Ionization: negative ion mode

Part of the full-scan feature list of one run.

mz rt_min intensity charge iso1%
123.874 10.63 3.0e0 - -
197.807 10.64 3.1e1 - -
199.861 10.64 1.4e1 - -
186.846 10.64 6.1e0 - -
272.788 10.65 7.7e0 - -
926.370 10.65 5.8e0 - -
118.994 10.65 1.0e1 - -
287.781 10.65 4.1e0 - -
162.839 10.67 3.3e1 - -
160.842 10.67 2.4e1 - -
195.813 10.68 1.5e1 - -
122.896 10.68 5.1e0 - -
352.847 10.68 4.1e0 - -
100.930 10.70 3.0e1 - -
144.923 10.71 1.6e1 - -
160.906 10.71 5.1e0 - -
146.938 10.72 1.7e1 - -
174.875 10.73 1.1e1 - -
103.926 10.73 1.1e1 - -
178.868 10.73 6.1e0 - -
137.007 10.74 3.0e1 - -
134.896 10.75 2.1e1 - -
485.289 10.75 6.1e0 - -
406.269 10.76 6.1e0 - -
155.870 10.76 6.1e0 - -
165.909 10.76 3.0e0 - -
197.811 10.79 2.9e1 - -
172.831 10.79 1.6e1 - -
145.932 10.80 1.1e1 - -
118.935 10.80 7.1e0 - -
172.872 10.80 6.1e0 - -
137.008 10.81 3.9e1 - -
195.812 10.82 1.8e1 - -
134.991 10.82 7.1e0 - -
272.790 10.82 6.1e0 - -
117.927 10.82 2.9e1 - -
127.874 10.82 2.3e1 - -
405.263 10.82 1.5e1 - -
162.983 10.83 1.2e1 - -
125.875 10.84 3.7e1 - -
199.807 10.84 1.0e1 - -
134.980 10.84 4.1e0 - -
103.918 10.85 1.4e1 - -
199.847 10.85 1.2e1 - -
125.931 10.86 1.4e1 - -
160.846 10.87 2.1e1 - -
217.863 10.88 8.6e0 - -
102.948 10.91 2.9e1 - -
199.807 10.91 1.3e1 - -
127.869 10.92 2.1e1 - -
173.873 10.92 1.3e1 - -
188.917 10.92 3.0e0 - -
122.894 10.93 5.2e0 - -
134.894 10.93 2.6e1 - -
405.277 10.93 1.9e1 - -
174.824 10.93 6.1e0 - -
134.992 10.96 8.5e0 - -
162.979 10.97 1.0e1 - -
134.897 10.98 1.9e1 - -
114.936 10.98 1.0e1 - -
141.868 10.99 1.2e1 - -
199.851 11.00 1.2e1 - -
134.986 11.01 1.0e1 - -
174.828 11.01 7.9e0 - -
197.805 11.02 2.5e1 - -
172.825 11.02 1.2e1 - -
145.931 11.03 9.7e0 - -
217.865 11.03 7.1e0 - -
118.989 11.03 6.1e0 - -
151.878 11.03 4.1e0 - -
135.901 11.04 9.8e0 - -
160.843 11.04 3.4e1 - -
101.935 11.04 9.1e0 - -
174.833 11.04 7.1e0 - -
162.843 11.06 2.6e1 - -
144.924 11.06 1.6e1 - -
164.839 11.06 1.3e1 - -
114.932 11.06 1.0e1 - -
125.930 11.07 1.6e1 - -
207.836 11.07 1.5e1 - -
418.967 11.07 7.1e0 - -
123.904 11.07 6.1e0 - -
126.879 11.07 5.1e0 - -
117.926 11.08 2.7e1 - -
179.846 11.08 6.1e0 - -
118.901 11.08 5.9e0 - -
199.805 11.09 1.2e1 - -
170.834 11.10 2.3e1 - -
195.815 11.11 2.9e1 - -
559.312 11.11 1.0e1 - -
162.841 11.12 2.8e1 - -
103.922 11.13 1.5e1 - -
138.871 11.13 3.5e0 - -
114.932 11.15 1.8e1 - -
164.832 11.15 1.4e1 - -
153.876 11.15 7.1e0 - -
172.835 11.17 1.6e1 - -
144.929 11.17 9.1e0 - -
112.982 11.18 1.1e1 - -
163.854 11.18 1.0e1 - -
164.837 11.19 1.0e1 - -
117.929 11.20 2.8e1 - -
170.834 11.20 2.2e1 - -
101.937 11.20 1.1e1 - -
153.869 11.20 1.0e1 - -
172.870 11.20 9.6e0 - -
160.845 11.21 2.5e1 - -
102.945 11.21 1.7e1 - -
118.929 11.21 1.2e1 - -
297.158 11.22 2.0e1 - -
141.871 11.22 1.7e1 - -
136.905 11.22 5.5e0 - -
136.884 11.24 1.2e1 - -
118.991 11.24 8.9e0 - -
197.807 11.25 2.7e1 - -
127.870 11.25 2.2e1 - -
134.985 11.26 1.1e1 - -
155.869 11.26 6.5e0 - -
911.339 11.26 3.0e1 - -
103.919 11.26 1.0e1 - -
287.774 11.26 4.1e0 - -
160.840 11.28 2.2e1 - -
173.866 11.28 9.8e0 - -
123.903 11.28 8.1e0 - -
208.830 11.28 4.1e0 - -
117.928 11.29 2.6e1 - -
174.863 11.29 1.1e1 - -
187.849 11.29 7.0e0 - -
513.296 11.30 8.1e0 - -
177.849 11.30 6.0e0 - -
505.254 11.31 3.3e1 - -
199.805 11.31 1.4e1 - -
118.928 11.32 7.4e0 - -
101.932 11.33 8.1e0 - -
146.939 11.33 7.1e0 - -
162.840 11.34 2.7e1 - -
206.978 11.35 1.6e1 - -
143.860 11.35 1.2e1 - -
199.852 11.36 1.7e1 - -
136.891 11.36 1.8e1 - -
168.835 11.36 1.4e1 - -
114.931 11.36 1.0e1 - -
113.924 11.38 9.0e0 - -
176.826 11.38 4.1e0 - -
160.841 11.39 3.0e1 - -
911.347 11.39 2.7e1 - -
117.930 11.39 2.4e1 - -
172.837 11.39 2.1e1 - -
206.974 11.39 1.6e1 - -
177.847 11.39 6.5e0 - -
100.929 11.40 2.2e1 - -
146.938 11.42 9.0e0 - -
179.839 11.42 7.7e0 - -
155.869 11.42 5.1e0 - -
128.927 11.42 4.1e0 - -
125.929 11.44 1.7e1 - -
114.934 11.44 1.0e1 - -
197.808 11.45 2.3e1 - -
162.982 11.45 1.4e1 - -
101.944 11.45 8.4e0 - -
117.926 11.46 2.2e1 - -
143.860 11.47 5.4e0 - -
199.804 11.47 1.3e1 - -
200.857 11.47 8.1e0 - -
207.843 11.48 1.1e1 - -
103.920 11.49 9.1e0 - -
170.834 11.51 1.8e1 - -
912.368 11.52 1.2e1 - -
199.799 11.52 1.2e1 - -
208.819 11.52 5.8e0 - -
104.930 11.52 4.9e0 - -
267.136 11.52 3.0e0 - -
134.896 11.53 2.8e1 - -
206.972 11.53 1.0e1 - -
128.881 11.53 4.1e0 - -
102.949 11.53 2.1e1 - -
118.927 11.53 8.1e0 - -
195.811 11.54 1.9e1 - -
141.871 11.54 1.3e1 - -
187.986 11.54 5.1e0 - -
151.876 11.55 5.1e0 - -
118.991 11.56 1.0e1 - -
206.980 11.56 1.0e1 - -
176.840 11.56 5.1e0 - -
162.842 11.57 2.3e1 - -
144.920 11.57 7.9e0 - -
170.839 11.58 2.2e1 - -
161.861 11.58 1.6e1 - -
125.875 11.58 3.5e1 - -
117.929 11.58 3.0e1 - -
405.271 11.59 1.8e1 1 28
187.978 11.59 7.1e0 - -
911.337 11.60 1.3e1 - -
159.869 11.61 1.2e1 - -
114.938 11.62 1.3e1 - -
123.898 11.62 6.4e0 - -
146.940 11.63 9.8e0 - -
486.278 11.63 6.1e0 - -
163.859 11.64 1.4e1 - -
172.870 11.64 8.1e0 - -
103.917 11.64 7.1e0 - -
910.327 11.65 1.2e1 - -
145.925 11.65 6.1e0 - -
113.927 11.66 5.1e0 - -
117.928 11.68 3.8e1 - -
297.151 11.68 2.3e1 - -
159.873 11.68 1.0e1 - -
183.014 11.69 1.4e1 - -
134.982 11.69 6.1e0 - -
405.267 11.70 2.4e1 - -
160.843 11.71 2.2e1 - -
187.852 11.71 9.1e0 - -
205.843 11.71 8.1e0 - -
339.206 11.71 7.1e0 - -
125.879 11.72 2.5e1 - -
136.892 11.72 1.4e1 - -
125.930 11.72 1.1e1 - -
114.933 11.73 1.1e1 - -
118.991 11.73 8.1e0 - -
137.009 11.74 3.5e1 - -
146.931 11.74 1.1e1 - -
174.838 11.75 7.1e0 - -
171.869 11.75 4.1e0 - -
125.926 11.77 1.9e1 - -
195.813 11.78 2.2e1 - -
162.986 11.79 1.1e1 - -
123.899 11.79 6.1e0 - -
112.985 11.80 8.1e0 - -
206.969 11.81 1.4e1 - -
205.839 11.81 7.8e0 - -
134.896 11.83 2.5e1 - -
183.018 11.83 1.4e1 - -
145.931 11.83 1.0e1 - -
200.858 11.85 7.1e0 - -
262.871 11.85 5.1e0 - -
102.949 11.86 3.0e1 - -
270.864 11.86 4.2e0 - -
485.289 11.86 2.0e1 - -
136.897 11.86 1.6e1 - -
125.927 11.86 1.4e1 - -
114.937 11.86 1.2e1 - -
118.928 11.86 8.2e0 - -
125.877 11.87 2.2e1 - -
162.839 11.87 1.5e1 - -
162.982 11.87 1.0e1 - -
206.980 11.88 1.1e1 - -
134.980 11.88 5.1e0 - -
505.252 11.89 1.9e1 - -
125.930 11.89 1.4e1 - -
174.825 11.90 8.8e0 - -
126.930 11.90 6.1e0 - -
103.921 11.91 9.1e0 - -
145.928 11.91 8.9e0 - -
113.926 11.91 6.1e0 - -
123.898 11.91 3.0e0 - -
297.154 11.91 1.5e1 - -
134.895 11.92 3.6e1 - -
112.999 11.92 3.0e0 - -
195.808 11.93 1.8e1 - -
161.854 11.93 7.6e0 - -
406.272 11.94 7.5e0 - -
279.164 11.94 5.1e0 - -
341.708 11.94 4.1e0 - -
117.931 11.95 2.5e1 - -
162.986 11.95 1.1e1 - -
153.869 11.95 7.7e0 - -
457.809 11.95 3.0e0 - -
846.513 11.95 3.0e0 - -
127.872 11.96 1.9e1 - -
162.842 11.96 1.8e1 - -
125.872 11.97 2.1e1 - -
118.934 11.97 1.1e1 - -
195.815 11.97 2.3e1 - -
118.996 11.97 9.1e0 - -
311.171 11.98 1.8e1 - -
183.016 11.98 1.3e1 - -
174.833 11.98 1.2e1 - -
405.266 12.00 2.3e1 - -
136.891 12.02 1.4e1 - -
112.987 12.02 7.5e0 - -
177.850 12.02 7.1e0 - -
485.289 12.04 2.0e1 - -
103.924 12.04 6.1e0 - -
173.874 12.04 6.1e0 - -
160.840 12.07 2.5e1 - -
206.971 12.07 1.3e1 - -
325.189 12.08 6.1e0 - -
168.839 12.09 1.6e1 - -
189.850 12.09 7.1e0 - -
153.870 12.09 6.1e0 - -
160.844 12.10 2.6e1 - -
127.872 12.10 1.7e1 - -
103.919 12.10 1.0e1 - -
134.986 12.10 7.1e0 - -
100.935 12.12 3.1e1 - -
199.804 12.12 1.8e1 - -
100.932 12.13 3.5e1 - -
405.262 12.13 2.3e1 - -
125.928 12.13 1.5e1 - -
162.985 12.13 1.2e1 - -
183.013 12.13 1.2e1 - -
178.984 12.13 9.1e0 - -
125.873 12.13 3.0e1 - -
134.892 12.13 2.7e1 - -
207.839 12.14 1.0e1 - -
137.010 12.15 2.9e1 - -
195.810 12.15 2.7e1 - -
819.473 12.15 9.1e0 - -
172.833 12.16 2.3e1 - -
102.949 12.16 1.5e1 - -
161.857 12.16 1.5e1 - -
112.987 12.16 1.3e1 - -
200.854 12.16 1.0e1 - -
197.856 12.16 9.0e0 - -
136.887 12.17 1.6e1 - -
122.897 12.17 6.1e0 - -
485.286 12.19 1.9e1 - -
183.012 12.19 1.0e1 - -
153.868 12.19 9.8e0 - -
144.925 12.19 8.8e0 - -
174.870 12.20 9.0e0 - -
119.000 12.21 5.1e0 - -
172.830 12.22 1.9e1 - -
170.836 12.24 2.9e1 - -
134.893 12.24 2.4e1 - -
405.260 12.24 1.9e1 - -
138.869 12.24 4.4e0 - -
170.830 12.25 2.4e1 - -
112.982 12.26 8.1e0 - -
159.873 12.27 9.1e0 - -
206.968 12.28 1.0e1 - -
129.871 12.28 6.1e0 - -
337.216 12.28 3.3e0 - -
137.012 12.29 2.1e1 - -
168.837 12.30 2.3e1 - -
125.874 12.30 2.5e1 - -
136.898 12.30 1.4e1 - -
122.898 12.30 4.1e0 - -
165.866 12.30 3.1e0 - -
144.895 12.31 4.5e0 - -
119.912 12.31 4.4e0 - -
200.861 12.32 8.7e0 - -
134.989 12.32 8.1e0 - -
134.895 12.33 3.4e1 - -
199.798 12.33 1.5e1 - -
103.923 12.33 6.2e0 - -
339.193 12.33 6.1e0 - -
127.872 12.34 1.4e1 - -
173.872 12.34 9.1e0 - -
172.836 12.35 1.6e1 - -
205.841 12.35 7.1e0 - -
125.932 12.35 2.1e1 - -
162.982 12.36 1.4e1 - -
187.982 12.37 5.1e0 - -
199.809 12.38 1.5e1 - -
985.558 12.38 6.1e0 - -
795.472 12.39 8.1e0 - -
164.835 12.39 7.1e0 - -
309.182 12.39 5.1e0 - -
112.985 12.40 1.1e1 - -
118.932 12.40 1.0e1 - -
714.187 12.40 5.1e0 - -
160.842 12.41 1.9e1 - -
136.895 12.41 1.2e1 - -
141.868 12.41 7.1e0 - -
216.853 12.42 8.1e0 - -
309.177 12.43 1.2e1 - -
101.928 12.43 7.6e0 - -
201.813 12.43 4.1e0 - -
485.281 12.44 3.0e1 - -
125.873 12.44 1.9e1 - -
137.010 12.45 3.0e1 - -
200.861 12.46 7.1e0 - -
112.990 12.46 1.0e1 - -
144.922 12.47 1.4e1 - -
118.925 12.47 1.0e1 - -
445.237 12.48 3.0e1 1 40
486.293 12.48 1.1e1 - -
225.801 12.48 3.0e0 - -
114.937 12.49 1.4e1 - -
177.856 12.49 8.1e0 - -
405.269 12.50 2.3e1 - -
125.874 12.50 1.7e1 - -
161.863 12.50 1.2e1 - -
406.280 12.50 5.5e0 - -
102.948 12.51 2.2e1 - -
153.873 12.52 8.6e0 - -
118.931 12.52 9.8e0 - -
168.839 12.55 1.8e1 - -
311.168 12.56 4.4e1 - -
159.876 12.56 7.1e0 - -
113.929 12.56 6.1e0 - -
125.876 12.57 2.0e1 - -
141.872 12.57 8.1e0 - -
120.901 12.57 5.1e0 - -
114.931 12.58 1.3e1 - -
137.009 12.59 2.7e1 - -
180.898 12.60 5.1e0 - -
170.834 12.62 3.5e1 - -
125.931 12.62 1.3e1 - -
